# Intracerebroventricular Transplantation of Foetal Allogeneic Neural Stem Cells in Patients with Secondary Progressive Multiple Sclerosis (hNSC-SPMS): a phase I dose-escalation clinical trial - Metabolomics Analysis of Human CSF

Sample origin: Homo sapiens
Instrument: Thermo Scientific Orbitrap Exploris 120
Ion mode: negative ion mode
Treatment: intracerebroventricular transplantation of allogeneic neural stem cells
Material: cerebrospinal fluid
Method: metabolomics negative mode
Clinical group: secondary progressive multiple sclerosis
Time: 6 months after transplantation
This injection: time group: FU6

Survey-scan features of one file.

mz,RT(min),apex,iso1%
220.945,0.74,1.7e5,-
638.947,0.75,1.2e6,-
557.954,0.75,9.6e5,54
320.997,0.75,7.2e5,-
892.887,0.75,5.2e5,-
536.948,0.75,5.0e5,-
550.946,0.75,4.1e5,-
661.969,0.75,3.8e5,-
497.963,0.75,3.5e5,-
676.964,0.75,3.4e5,-
490.973,0.75,3.2e5,-
767.934,0.75,2.9e5,-
672.435,0.75,2.9e5,-
778.935,0.75,2.7e5,-
689.475,0.75,2.7e5,-
820.917,0.75,2.6e5,-
347.020,0.75,2.4e5,-
869.929,0.75,2.4e5,-
701.932,0.75,1.9e5,-
679.949,0.75,1.8e5,-
138.999,0.75,1.3e5,-
966.902,0.75,1.3e5,-
704.919,0.75,1.3e6,-
91.022,0.75,1.0e6,-
508.964,0.75,7.1e5,-
524.967,0.75,5.9e5,-
744.912,0.75,5.9e5,-
589.930,0.75,4.6e5,-
580.905,0.75,4.1e5,-
626.938,0.75,4.0e5,-
724.915,0.75,3.8e5,-
566.471,0.75,3.7e5,-
696.932,0.75,3.5e5,-
642.912,0.75,3.5e5,-
644.929,0.75,2.9e5,-
705.421,0.75,2.8e5,-
565.940,0.75,2.7e5,-
761.923,0.75,2.7e5,-
712.906,0.75,2.5e5,-
412.992,0.75,2.5e5,-
850.876,0.75,2.2e5,-
544.935,0.75,1.8e5,-
458.910,0.75,1.5e5,-
556.944,0.76,7.5e5,-
614.958,0.76,4.1e5,-
758.908,0.76,2.3e5,-
648.950,0.76,2.0e5,-
524.939,0.76,1.7e5,-
190.955,0.76,1.4e5,-
504.971,0.76,7.0e5,-
601.911,0.76,2.5e5,-
812.899,0.76,1.4e5,-
565.969,0.77,1.2e6,-
880.906,0.77,3.5e5,-
585.936,0.77,3.3e5,-
624.931,0.77,2.3e5,-
799.910,0.77,2.1e5,-
582.922,0.77,1.8e5,-
618.951,0.77,1.3e6,-
647.972,0.77,1.2e6,-
651.937,0.77,8.9e5,44
753.936,0.77,5.9e5,-
794.938,0.77,5.4e5,-
810.883,0.77,4.9e5,-
630.960,0.77,4.3e5,-
669.479,0.77,3.0e5,-
734.442,0.77,3.0e5,-
753.908,0.77,2.7e5,-
578.451,0.77,2.6e5,-
529.940,0.77,2.2e5,-
823.932,0.77,2.1e5,-
932.878,0.77,2.1e5,-
326.966,0.77,2.0e5,-
701.958,0.77,1.7e5,-
494.949,0.77,1.6e5,-
869.426,0.77,1.4e5,-
408.969,0.77,1.1e5,-
442.993,0.78,8.9e5,-
884.956,0.78,7.1e5,-
630.932,0.78,6.0e5,-
826.915,0.78,5.8e5,80
606.942,0.78,5.0e5,35
599.457,0.78,4.9e5,114
662.909,0.78,4.4e5,-
628.478,0.78,4.2e5,-
839.904,0.78,3.7e5,-
546.474,0.78,3.7e5,-
573.956,0.78,3.6e5,-
648.474,0.78,3.5e5,-
712.963,0.78,3.2e5,-
806.918,0.78,3.1e5,-
548.929,0.78,2.6e5,-
746.422,0.78,2.5e5,-
772.907,0.78,2.5e5,-
697.912,0.78,2.3e5,-
749.944,0.78,2.3e5,-
888.921,0.78,2.2e5,-
842.888,0.78,2.1e5,-
475.950,0.78,1.9e5,-
916.848,0.78,1.9e5,-
897.946,0.78,1.9e5,-
468.945,0.78,1.5e5,-
936.912,0.78,1.5e5,-
830.880,0.78,1.3e5,-
720.950,0.78,9.7e5,-
659.952,0.78,9.3e5,-
733.940,0.78,7.2e5,-
569.934,0.78,6.1e5,-
652.944,0.78,5.5e5,-
659.925,0.78,3.6e5,32
798.903,0.78,3.6e5,-
679.920,0.78,3.0e5,-
900.903,0.78,2.5e5,-
818.899,0.78,2.4e5,-
611.437,0.78,2.3e5,-
847.891,0.78,2.2e5,-
690.903,0.78,2.1e5,-
855.908,0.78,2.1e5,-
754.438,0.78,1.7e5,-
779.997,0.78,1.4e5,-
577.949,0.78,8.4e5,-
528.932,0.78,4.4e5,-
667.939,0.78,4.0e5,-
683.913,0.78,3.9e5,-
803.960,0.78,3.5e5,-
558.455,0.78,2.9e5,-
581.914,0.78,2.4e5,-
630.903,0.78,2.1e5,-
631.433,0.78,2.0e5,-
727.434,0.78,1.7e5,-
570.435,0.78,1.6e5,-
157.123,0.78,1.2e5,-
545.973,0.79,1.1e6,-
622.916,0.79,8.6e5,33
712.935,0.79,6.7e5,-
548.957,0.79,5.9e5,-
663.918,0.79,5.1e5,-
681.460,0.79,4.5e5,-
647.944,0.79,4.4e5,-
700.926,0.79,4.3e5,-
685.931,0.79,4.2e5,-
720.921,0.79,3.4e5,-
451.983,0.79,3.1e5,-
660.454,0.79,3.0e5,-
603.928,0.79,2.9e5,-
860.995,0.79,2.8e5,-
618.923,0.79,2.7e5,-
856.945,0.79,2.7e5,-
755.953,0.79,2.3e5,-
732.903,0.79,2.3e5,-
736.896,0.79,2.1e5,-
814.906,0.79,2.0e5,-
763.463,0.79,2.0e5,129
577.921,0.79,1.9e5,-
818.870,0.79,1.8e5,-
602.977,0.79,1.7e5,-
595.492,0.79,1.6e5,-
849.937,0.79,1.6e5,-
628.955,0.79,1.6e5,-
760.886,0.79,1.4e5,-
791.895,0.79,1.4e5,-
517.453,0.79,1.3e5,-
113.993,0.79,1.3e5,-
648.975,0.79,1.2e5,-
586.974,0.79,1.3e6,-
639.957,0.79,1.3e6,33
786.922,0.79,1.2e6,-
868.925,0.79,9.1e5,-
692.938,0.79,8.8e5,41
700.954,0.79,8.1e5,-
671.933,0.79,7.0e5,-
765.917,0.79,5.1e5,-
164.978,0.79,4.2e5,-
705.925,0.79,4.2e5,49
757.901,0.79,3.2e5,-
847.920,0.79,3.1e5,-
782.957,0.79,2.9e5,-
701.456,0.79,2.7e5,-
734.947,0.79,2.7e5,-
495.946,0.79,2.6e5,-
741.927,0.79,2.6e5,-
885.962,0.79,2.5e5,-
835.940,0.79,2.4e5,-
808.935,0.79,2.3e5,-
782.930,0.79,2.2e5,-
854.909,0.79,2.0e5,-
835.912,0.79,1.8e5,-
607.973,0.79,1.8e5,-
636.465,0.79,1.5e5,-
567.985,0.79,1.5e5,-
316.984,0.79,1.3e5,-
734.922,0.79,1.3e5,-
627.976,0.80,1.1e6,-
610.936,0.80,7.8e5,57
745.921,0.80,6.1e5,47
640.458,0.80,4.3e5,97
512.987,0.80,3.0e5,-
777.898,0.80,2.9e5,-
553.960,0.80,2.6e5,-
900.873,0.80,2.4e5,-
